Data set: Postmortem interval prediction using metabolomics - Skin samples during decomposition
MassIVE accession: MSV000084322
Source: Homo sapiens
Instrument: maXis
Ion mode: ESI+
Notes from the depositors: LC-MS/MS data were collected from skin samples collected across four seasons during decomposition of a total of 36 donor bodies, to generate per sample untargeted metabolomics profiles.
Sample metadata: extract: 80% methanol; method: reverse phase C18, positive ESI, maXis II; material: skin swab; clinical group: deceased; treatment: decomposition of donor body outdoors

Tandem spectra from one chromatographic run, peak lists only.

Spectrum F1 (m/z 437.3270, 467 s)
strong (>30%): 311.275 437.322
medium (5-30%): 121.100 171.116 177.002 263.275 309.178 309.259 311.240 324.279 365.323 419.346 435.283 435.342

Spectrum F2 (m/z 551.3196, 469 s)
strong (>30%): 551.317
medium (5-30%): 477.249 549.293
weak (<5%): 101.057 163.075 211.171 227.205 421.178 449.243 451.268 495.209 495.273 548.355 549.379

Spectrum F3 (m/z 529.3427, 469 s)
strong (>30%): 251.053 269.065 325.130 381.196 382.195 455.250
medium (5-30%): 196.140 251.124 283.136 325.020 352.201 381.148 385.214 427.258

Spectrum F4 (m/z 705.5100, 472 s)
strong (>30%): 705.508
medium (5-30%): 365.136 540.466 542.444
weak (<5%): 156.098 176.097 337.099 366.145 541.466 542.393 543.414 543.441 702.518 703.478

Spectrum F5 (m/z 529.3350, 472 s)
strong (>30%): 251.052 269.057 325.124 381.158 381.194 485.340 509.373
medium (5-30%): 195.053 207.204 209.080 283.138 353.166 455.237 486.378

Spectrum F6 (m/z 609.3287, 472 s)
strong (>30%): 609.328
medium (5-30%): 173.112 210.114 223.137 279.232 281.254 305.150 431.343 437.324 479.266 553.255 554.273 606.345 607.410

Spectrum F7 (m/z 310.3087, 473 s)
strong (>30%): 95.090 123.112 171.085 184.163 185.130 187.154 195.127 197.137 211.166 212.199 240.242 253.228 271.265 293.289

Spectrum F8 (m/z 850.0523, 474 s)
strong (>30%): 807.985 850.040
medium (5-30%): 177.104 186.136 189.168 215.969 289.947 397.335 609.323 675.979 676.979 808.918 808.976 847.437

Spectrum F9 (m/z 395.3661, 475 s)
strong (>30%): 105.067 107.092 119.083 135.116 145.093 147.109 175.148 184.079 201.150 213.160 241.200 261.254 299.226 326.290

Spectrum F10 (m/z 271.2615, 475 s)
strong (>30%): 271.259
medium (5-30%): 89.066 187.153
weak (<5%): 97.099 195.189

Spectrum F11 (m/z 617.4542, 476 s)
strong (>30%): 617.457
medium (5-30%): 87.043 99.041 106.067 115.076 193.164 225.036 283.263 411.340 426.314 442.327 597.461 615.409 615.462

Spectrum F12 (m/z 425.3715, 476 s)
strong (>30%): 149.134 173.133 175.152 191.181 274.225 407.360 425.369
medium (5-30%): 95.087 159.073 184.135 187.153 213.152 283.245 313.260

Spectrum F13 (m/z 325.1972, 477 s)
strong (>30%): 325.201
medium (5-30%): 91.058 284.265
weak (<5%): 105.074 247.168 269.118 283.264 288.274 323.185 323.265

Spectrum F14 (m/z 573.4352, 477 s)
strong (>30%): 573.432
medium (5-30%): 261.115
weak (<5%): 124.036 141.111 177.116 183.011 257.003 265.060 365.123 442.204 553.263 553.394 571.364 571.402

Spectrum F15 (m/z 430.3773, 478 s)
strong (>30%): 95.052 133.098 189.168 269.218 271.208 313.287 393.354 411.323 411.371 413.343 413.387 428.337 428.359 430.379

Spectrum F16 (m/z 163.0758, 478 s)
strong (>30%): 163.078
medium (5-30%): 163.561

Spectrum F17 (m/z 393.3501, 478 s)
strong (>30%): 391.302 393.345
medium (5-30%): 95.083 97.103 109.104 157.057 157.078 159.111 165.169 171.130 185.130 187.162 197.131 227.183

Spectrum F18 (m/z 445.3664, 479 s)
strong (>30%): 215.142 427.358 442.370 443.329 443.357
medium (5-30%): 213.150 259.025 269.190 287.191 299.274 315.113 409.356 426.339 428.360

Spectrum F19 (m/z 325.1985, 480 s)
strong (>30%): 325.196
weak (<5%): 85.986 97.100 123.074 143.072 169.126 197.145 209.137 270.132 283.194 284.300 289.182 307.219 323.139

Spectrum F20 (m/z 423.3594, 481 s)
strong (>30%): 423.360
medium (5-30%): 137.129 203.184 215.176 229.192 243.209 255.198 325.281 379.269 405.363 406.353 407.376 421.243 421.316

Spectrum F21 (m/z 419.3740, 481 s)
strong (>30%): 133.088 195.122
medium (5-30%): 89.063 118.083 133.066 155.180 175.150 195.066 265.150 278.182 399.274 403.332 404.268 417.270

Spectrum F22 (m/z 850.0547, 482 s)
strong (>30%): 808.001 850.051
medium (5-30%): 238.959 251.149 276.969 319.936 397.227 417.927 436.945 467.359 808.988 809.028 847.450 848.363

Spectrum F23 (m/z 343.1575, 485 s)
strong (>30%): 105.033 163.077
medium (5-30%): 163.025 164.075 165.057 247.158 277.282 296.192 304.229 318.184 323.183 341.202 341.271 343.154

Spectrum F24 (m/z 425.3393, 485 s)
strong (>30%): 425.339
medium (5-30%): 167.050 171.080 172.118 183.089 183.174 185.155 209.188 237.057 285.175 381.339 408.338 409.338 423.369

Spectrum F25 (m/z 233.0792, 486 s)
strong (>30%): 233.079
medium (5-30%): 233.029
weak (<5%): 231.854 233.219

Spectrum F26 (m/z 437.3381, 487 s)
strong (>30%): 437.340
medium (5-30%): 127.071 175.114 191.184 193.130 203.140 297.230 309.279 411.374 419.295 419.332 419.386 421.360 435.315

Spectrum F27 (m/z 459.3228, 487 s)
strong (>30%): 439.358 457.365 459.327
medium (5-30%): 273.205 301.213 393.350 411.367 412.368 413.375 440.366 441.335 441.379 457.243 457.306

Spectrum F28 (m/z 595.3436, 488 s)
strong (>30%): 595.344
medium (5-30%): 163.146 181.090 189.097 207.092 217.057 261.221 282.184 323.236 421.330 435.347 536.649 550.370 593.474

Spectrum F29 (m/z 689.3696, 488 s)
strong (>30%): 313.203 689.366
medium (5-30%): 117.093 157.131 175.132 215.019 233.165 251.164 291.219 479.335 621.424 655.378 686.448 687.441

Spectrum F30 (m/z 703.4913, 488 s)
strong (>30%): 184.071 700.479 701.516 703.496
medium (5-30%): 135.081 153.155 215.179 261.100 325.187 349.190 400.201 649.246 669.414 700.424

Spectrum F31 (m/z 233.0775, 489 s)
strong (>30%): 233.079
medium (5-30%): 217.066

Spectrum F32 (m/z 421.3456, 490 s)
strong (>30%): 421.350
medium (5-30%): 163.104 177.166 185.133 193.158 199.125 203.179 241.194 243.129 255.215 257.227 283.245 353.262 419.279

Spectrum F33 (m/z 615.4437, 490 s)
strong (>30%): 329.229 613.448 615.436
medium (5-30%): 121.086 211.143 219.204 262.151 272.173 306.204 311.259 331.161 342.269 446.141 613.314

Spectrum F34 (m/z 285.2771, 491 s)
strong (>30%): 97.065 201.191 283.284
medium (5-30%): 243.233

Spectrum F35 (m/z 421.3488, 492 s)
strong (>30%): 109.095 177.162 188.985 195.081 203.185 237.053 237.159 239.077 269.231 295.229 365.119 379.315 396.195 419.284

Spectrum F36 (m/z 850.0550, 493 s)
strong (>30%): 808.008 850.055
medium (5-30%): 151.947 227.930 245.946 317.960 347.983 359.932 411.938 471.947 523.954 563.939 675.973 808.994

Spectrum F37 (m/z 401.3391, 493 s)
strong (>30%): 95.085 399.314 401.333
medium (5-30%): 111.084 119.077 167.084 228.920 232.179 235.178 378.248 381.336 382.334 384.304 399.278

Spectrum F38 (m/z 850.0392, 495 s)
strong (>30%): 807.997
medium (5-30%): 150.132 245.953 249.763 365.138 411.953 473.176 521.433 601.414 655.976 666.531 675.919 847.517 847.618

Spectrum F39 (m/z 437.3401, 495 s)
strong (>30%): 98.983 112.115 133.098 137.140 177.175 201.146 203.187 239.144 247.118 257.178 331.223 351.266 366.327 380.306

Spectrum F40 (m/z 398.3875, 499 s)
strong (>30%): 95.086 133.105 151.118 161.132 178.160 217.191 219.210 227.159 229.201 254.106 377.307 396.341 396.367 396.390

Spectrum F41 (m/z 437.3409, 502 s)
strong (>30%): 233.158 283.250 419.331 421.339
medium (5-30%): 159.116 170.096 187.133 205.161 216.147 217.154 303.203 394.215 404.380 435.362

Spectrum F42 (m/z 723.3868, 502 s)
strong (>30%): 723.394
medium (5-30%): 251.107 291.207 321.124 437.215 465.204 667.331 721.358
weak (<5%): 227.175 415.364 425.064 555.194 667.265 721.422

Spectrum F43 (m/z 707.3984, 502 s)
strong (>30%): 117.092 175.132 707.397
medium (5-30%): 117.003 157.123 165.064 199.097 233.164 407.263 484.365 651.328 704.513 705.481 705.540

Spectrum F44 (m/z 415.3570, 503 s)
strong (>30%): 413.262
medium (5-30%): 95.087 171.115 175.120 215.142 301.147 379.338 397.336 413.152 413.346 413.376
weak (<5%): 215.178 233.213 262.259

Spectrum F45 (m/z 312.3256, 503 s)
strong (>30%): 312.323
medium (5-30%): 84.993 99.073 201.151 229.199 249.176 269.226 275.192 293.185 293.205 310.121
weak (<5%): 295.214

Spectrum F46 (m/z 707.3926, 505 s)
strong (>30%): 707.392
medium (5-30%): 651.326 653.336
weak (<5%): 115.075 175.136 223.012 233.178 309.195 337.094 483.350 521.173 614.350 652.342 704.510

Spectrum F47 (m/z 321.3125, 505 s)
strong (>30%): 321.310
medium (5-30%): 97.090 97.106 111.082 111.114 121.094 123.112 153.109 183.139 233.216 303.227 303.297
weak (<5%): 132.928 304.285

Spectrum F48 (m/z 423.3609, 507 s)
strong (>30%): 327.267 421.337 423.356
medium (5-30%): 95.083 123.122 137.133 161.135 180.989 191.179 243.171 259.246 260.250 285.254 327.220

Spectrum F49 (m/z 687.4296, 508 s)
strong (>30%): 249.006 269.028 295.004 297.022 315.032 483.215
medium (5-30%): 205.020 207.024 427.164 481.210 613.318 684.556 685.443 685.524

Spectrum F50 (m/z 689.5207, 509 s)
strong (>30%): 87.031 87.047 117.093 166.125 173.143 177.010 233.175 239.014 288.111 297.022 447.297 613.348 687.473 687.513

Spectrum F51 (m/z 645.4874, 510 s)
strong (>30%): 645.479
medium (5-30%): 153.031 239.146 261.102 265.138 269.143 312.275 313.184 351.299 421.290 543.286 642.475 643.359 643.587

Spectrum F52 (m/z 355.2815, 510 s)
strong (>30%): 355.285
medium (5-30%): 85.100 275.250 337.343 353.285 353.373

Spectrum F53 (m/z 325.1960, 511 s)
strong (>30%): 325.199
weak (<5%): 111.073 117.067 145.093 177.166 187.184 197.126 212.094 229.204 269.108 269.149 285.280 292.263

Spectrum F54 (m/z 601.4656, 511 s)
strong (>30%): 601.459
medium (5-30%): 598.446 599.450
weak (<5%): 107.071 215.181 233.078 259.071 261.092 278.239 283.190 365.147 429.358 584.477 599.369

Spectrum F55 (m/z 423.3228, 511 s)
strong (>30%): 105.075 133.092 139.113 147.115 157.100 161.129 175.136 177.158 180.994 219.160 255.184 328.252 339.268 421.376

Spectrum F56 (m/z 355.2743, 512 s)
strong (>30%): 121.103 163.125 181.053 227.168 241.112 273.233 297.251 299.158 335.294 353.199 353.233
medium (5-30%): 217.065 330.840

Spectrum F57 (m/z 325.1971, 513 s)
strong (>30%): 325.195
medium (5-30%): 269.113 279.911 282.187 299.229 308.285

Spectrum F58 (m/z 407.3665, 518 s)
strong (>30%): 107.089 161.130 187.146 203.181 267.178 405.328 407.371
medium (5-30%): 109.088 121.108 147.120 191.186 299.257 310.259 311.259

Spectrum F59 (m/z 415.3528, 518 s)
strong (>30%): 107.088 159.115 213.170 273.257 395.363 396.363 413.264 413.376 415.350
medium (5-30%): 95.086 199.149 370.348 395.336 398.407

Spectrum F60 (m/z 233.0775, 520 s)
strong (>30%): 233.075
weak (<5%): 211.958 217.147 230.279

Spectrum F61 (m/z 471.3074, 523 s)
strong (>30%): 471.304
medium (5-30%): 469.335 469.359 469.391
weak (<5%): 97.099 111.116 132.110 169.109 233.088 246.220 365.330 441.269 468.374 469.200

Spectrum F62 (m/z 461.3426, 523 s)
strong (>30%): 461.342
medium (5-30%): 119.067 157.101 164.152 178.131 205.199 303.233 304.241 317.317 393.302 403.361 440.396 459.322 459.354

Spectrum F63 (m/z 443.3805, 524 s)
strong (>30%): 163.152 189.164 217.199 425.377 441.225 441.298 441.366
medium (5-30%): 109.101 149.066 155.079 229.189 287.267 407.356 407.415

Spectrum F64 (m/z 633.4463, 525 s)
strong (>30%): 633.439
medium (5-30%): 209.086 211.089 322.259 445.358 630.488 631.452
weak (<5%): 191.134 193.162 281.153 294.225 337.090 464.363 631.494

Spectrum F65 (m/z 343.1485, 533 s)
strong (>30%): 163.073
medium (5-30%): 99.031 105.039 159.104 163.026 164.068 208.052 213.146 341.239 341.299 341.345

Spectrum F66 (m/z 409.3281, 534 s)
strong (>30%): 407.351 409.332
medium (5-30%): 110.092 161.130 163.153 185.121 190.166 201.171 203.182 219.224 247.245 254.091 391.291 407.265

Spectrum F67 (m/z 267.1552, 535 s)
strong (>30%): 267.153
medium (5-30%): 146.111 168.053 197.009 249.151

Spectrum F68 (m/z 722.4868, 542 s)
strong (>30%): 327.078 383.137 439.203 495.258 551.336 552.324 607.373 663.454 664.449 685.433
medium (5-30%): 383.088 496.269 665.450 685.367

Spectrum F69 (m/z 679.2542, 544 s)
strong (>30%): 337.100 365.136 366.140
medium (5-30%): 161.094 199.162 255.122 267.129 338.107 383.146 551.324 608.510 663.449 676.539 677.475

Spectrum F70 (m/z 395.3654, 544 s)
strong (>30%): 125.137 141.166 145.086 149.027 159.117 197.117 215.172 247.180 255.214 279.204 337.093 367.346 377.325 393.272

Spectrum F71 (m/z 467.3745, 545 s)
strong (>30%): 189.088 211.136 229.241 233.076 254.246 365.284 379.302 393.336 394.314 409.377 435.270 435.330 465.283 465.379

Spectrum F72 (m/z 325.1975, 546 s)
strong (>30%): 325.196
medium (5-30%): 125.135 283.042
weak (<5%): 307.235 323.154

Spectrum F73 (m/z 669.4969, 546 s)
strong (>30%): 669.490
medium (5-30%): 667.487
weak (<5%): 81.034 117.092 155.022 183.101 261.222 325.195 365.149 368.361 387.048 412.366 497.419 666.536

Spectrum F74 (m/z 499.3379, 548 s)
strong (>30%): 497.416 499.343
medium (5-30%): 215.106 216.108 222.143 243.090 258.140 365.058 365.133 366.901 377.304 443.315 497.187 497.324

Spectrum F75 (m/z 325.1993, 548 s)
strong (>30%): 325.199
weak (<5%): 193.064 211.075 233.901 261.906

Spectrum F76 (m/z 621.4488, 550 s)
strong (>30%): 621.441
medium (5-30%): 168.105 333.932 339.190 588.486 619.419 619.475 619.524
weak (<5%): 241.202 257.242 309.949 311.950 335.152 393.933

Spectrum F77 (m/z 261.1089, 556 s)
strong (>30%): 261.112
weak (<5%): 79.921 251.910 259.105

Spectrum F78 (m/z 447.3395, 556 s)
strong (>30%): 147.118 445.227 447.336
medium (5-30%): 85.105 98.988 149.020 161.098 173.097 333.103 344.151 385.396 389.169 431.437 445.383

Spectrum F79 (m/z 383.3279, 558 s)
strong (>30%): 383.329
medium (5-30%): 123.120 148.082 200.172 259.132 316.998 338.330 381.256 381.358

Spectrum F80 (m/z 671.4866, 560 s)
strong (>30%): 671.489
medium (5-30%): 211.079 223.027 225.039 227.222 247.895 260.119 325.206 331.216 373.224 375.165 413.330 655.668 669.496

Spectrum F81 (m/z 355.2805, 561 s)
strong (>30%): 355.277
medium (5-30%): 164.093 219.054 287.017 287.981 303.266 353.225 353.262

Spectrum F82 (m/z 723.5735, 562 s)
strong (>30%): 721.548 723.573
medium (5-30%): 159.048 311.309 469.357 721.491
weak (<5%): 255.096 307.285 308.226 312.293 389.039 411.364 444.320 685.426

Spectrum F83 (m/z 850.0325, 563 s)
strong (>30%): 807.957 808.009 846.641 847.637
medium (5-30%): 173.152 337.108 425.317 484.356 657.477 808.987 845.627 846.539 847.526 847.603

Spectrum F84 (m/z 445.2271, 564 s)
strong (>30%): 443.296 445.230
medium (5-30%): 132.993 233.075 261.102 262.998 277.045 278.052 315.100 317.020 333.074 385.344 389.102 443.169

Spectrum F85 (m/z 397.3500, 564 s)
strong (>30%): 91.055 111.122 185.147 337.104 338.117 376.028 395.377
medium (5-30%): 175.122 176.127 242.836 261.254 277.265 314.292 395.345

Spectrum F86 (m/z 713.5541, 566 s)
strong (>30%): 187.152 215.177 323.251 337.103 338.078 371.250 397.295 517.371 651.448 694.544 710.492 710.563 711.504 711.571

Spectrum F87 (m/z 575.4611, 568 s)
strong (>30%): 575.460
medium (5-30%): 183.114 254.997 261.114 262.114 281.257 303.222 319.217 337.095 338.089 365.137 573.341 573.433
weak (<5%): 279.215

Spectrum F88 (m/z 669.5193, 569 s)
strong (>30%): 669.526
medium (5-30%): 177.140 309.278 325.193 343.225 355.309 365.087 365.130 599.458 600.494 666.526 667.446 667.516
weak (<5%): 260.192

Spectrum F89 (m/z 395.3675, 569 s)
strong (>30%): 80.940 111.117 259.166 261.255 328.323 337.112 379.284 393.243 393.311
medium (5-30%): 195.210 215.146 249.271 327.234 328.238

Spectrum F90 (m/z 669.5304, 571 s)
strong (>30%): 669.526
medium (5-30%): 325.197 337.115 361.235 365.139 366.155 667.512
weak (<5%): 175.137 243.214 303.220 387.156 388.272 602.258 667.374

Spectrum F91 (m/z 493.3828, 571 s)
strong (>30%): 493.380
medium (5-30%): 381.263 382.258
weak (<5%): 141.070 233.076 250.957 260.734 270.129 381.231 382.226 383.270 430.056 453.772 489.791
